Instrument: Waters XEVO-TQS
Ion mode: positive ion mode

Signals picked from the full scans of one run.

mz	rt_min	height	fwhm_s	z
127.638	8.72	4.1e6	16	-
122.134	8.72	3.1e6	9	-
166.809	8.74	5.1e6	16	-
645.440	8.74	4.7e6	6	-
123.734	8.74	4.2e6	13	-
111.061	8.76	5.6e6	7	-
128.214	8.76	5.0e6	22	-
121.110	8.76	4.3e6	11	-
342.759	8.76	4.3e6	47	-
166.233	8.76	4.0e6	14	-
121.942	8.76	3.2e6	9	-
144.600	8.77	4.9e6	142	-
183.643	8.77	3.7e6	9	-
198.492	8.77	3.4e6	12	-
198.620	8.79	5.6e6	15	-
345.192	8.79	5.1e6	16	-
414.957	8.79	4.6e6	30	-
645.824	8.79	4.5e6	8	-
138.583	8.79	4.3e6	29	-
183.579	8.79	3.7e6	8	-
111.125	8.81	5.6e6	18	-
227.358	8.81	5.0e6	15	-
56.016	8.81	5.0e6	135	-
158.873	8.81	4.1e6	30	-
360.105	8.82	6.4e6	7	-
159.065	8.82	4.5e6	44	-
360.425	8.82	4.4e6	4	-
327.014	8.82	4.3e6	46	-
165.465	8.82	4.1e6	19	-
115.605	8.82	3.8e6	43	-
152.856	8.82	3.5e6	10	-
198.556	8.84	4.2e6	10	-
161.049	8.84	3.5e6	10	-
337.063	8.84	3.4e6	8	-
152.984	8.86	5.0e6	15	-
414.765	8.86	4.0e6	18	-
414.829	8.87	4.9e6	19	-
328.934	8.87	4.5e6	9	-
472.882	8.87	3.8e6	11	-
56.144	8.89	5.7e6	77	-
